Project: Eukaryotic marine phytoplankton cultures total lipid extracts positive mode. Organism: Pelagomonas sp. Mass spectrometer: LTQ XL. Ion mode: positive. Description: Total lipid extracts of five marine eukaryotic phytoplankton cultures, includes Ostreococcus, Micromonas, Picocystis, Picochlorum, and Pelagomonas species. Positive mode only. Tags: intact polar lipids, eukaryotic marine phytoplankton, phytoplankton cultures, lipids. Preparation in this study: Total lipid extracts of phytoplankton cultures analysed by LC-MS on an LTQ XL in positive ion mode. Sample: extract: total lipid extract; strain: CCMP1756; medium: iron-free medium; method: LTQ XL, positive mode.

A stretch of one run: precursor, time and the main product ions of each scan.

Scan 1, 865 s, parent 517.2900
184.9494(77)
203.1382(15)
241.0412(100)
243.2488(79)
244.0381(19)
259.2446(43)
299.1481(72)
327.9994(4)
354.2512(16)
355.3828(93)
356.3500(24)
413.4221(5)
414.4552(19)
415.3973(15)
417.3123(19)
421.2105(19)
443.3842(6)
461.3589(38)
462.2228(10)
474.4444(5)

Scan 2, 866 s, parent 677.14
193.0086(10)
206.9387(6)
235.2317(12)
237.1523(18)
251.1483(23)
279.1512(25)
295.1282(14)
323.1214(19)
381.0667(5)
443.1115(22)
471.2342(86)
485.2875(39)
529.2792(100)
618.8922(7)
659.2719(5)

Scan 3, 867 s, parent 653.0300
576.1655(5)
593.2409(20)
609.1600(5)
621.2260(10)
635.1729(100)

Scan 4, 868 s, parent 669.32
233.0796(6)
247.0168(6)
277.0477(10)
291.1029(15)
425.1232(45)
426.2083(7)
439.1689(71)
440.2474(14)
445.1876(86)
446.2142(17)
453.2062(4)
459.2090(100)
460.3275(18)
611.2433(7)

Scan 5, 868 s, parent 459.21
191.0492(9)
213.1089(20)
227.0667(17)
233.0930(38)
234.0823(4)
247.1170(100)
248.0357(10)
291.1079(59)
292.1850(9)
357.1638(21)
371.2156(12)
401.1783(8)

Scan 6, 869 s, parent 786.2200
333.3615(78)
480.1105(12)
491.5536(12)
510.9622(19)
515.4523(13)
541.1642(12)
551.6147(12)
567.1251(12)
591.0431(14)
592.0192(77)
593.1385(10)
599.3005(9)
607.4561(74)
609.5475(11)
627.1811(12)
647.1605(11)
690.8164(21)
698.6633(13)
701.4599(19)
719.3405(9)
726.7445(21)
731.3400(20)
743.6639(13)
749.9131(11)
750.8480(31)
751.6979(14)
753.3408(18)
758.0419(10)
761.1413(11)
767.0725(24)
767.8076(22)
768.5391(22)
769.3780(13)
774.6227(100)
776.3528(21)
780.8400(18)

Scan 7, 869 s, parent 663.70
447.1981(4)
551.2870(40)
607.3679(100)
608.3105(7)
629.1245(10)

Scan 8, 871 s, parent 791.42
515.3126(16)
517.2777(100)
518.3771(22)

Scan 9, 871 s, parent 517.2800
157.0229(7)
185.0788(31)
203.0865(39)
241.1302(27)
243.0398(100)
243.9511(13)
259.0887(31)
299.2916(27)
300.1273(10)
338.2162(9)
354.2283(17)
355.2585(26)
409.3805(7)
415.3867(9)
427.4357(6)
443.2803(11)

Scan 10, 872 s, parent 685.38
221.1523(7)
285.1586(4)
319.1485(7)
341.1052(18)
342.1006(5)
355.1246(6)
429.0455(31)
430.0818(10)
431.1078(8)
467.2750(5)
468.2277(4)
473.1833(14)
474.2170(25)
475.2278(6)
487.3740(4)
505.3773(16)
561.3784(5)
579.3995(16)
593.4137(100)
597.4266(23)
598.4451(5)
649.2305(31)
650.2357(10)
653.2065(4)
666.3670(5)
667.4442(29)
668.4633(12)

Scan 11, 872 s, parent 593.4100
195.0249(5)
209.1313(5)
221.1832(8)
237.1227(5)
261.2949(10)
265.2620(6)
271.2219(6)
277.2764(4)
285.3150(6)
297.2337(25)
299.2524(4)
307.2173(8)
319.3129(43)
323.3874(10)
325.2022(5)
349.3536(5)
367.1584(9)
385.4199(5)
405.4449(4)
425.2305(7)
431.4008(5)
447.4685(4)
451.3586(5)
469.3563(7)
487.2806(25)
505.4417(100)
575.6155(5)

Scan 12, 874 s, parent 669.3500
233.1436(6)
247.0539(6)
251.0691(5)
277.1387(8)
291.0744(18)
425.0955(49)
426.1918(10)
439.1078(76)
440.2037(16)
445.1860(77)
446.2598(14)
453.1813(6)
459.1663(100)
460.2513(24)
611.2581(6)
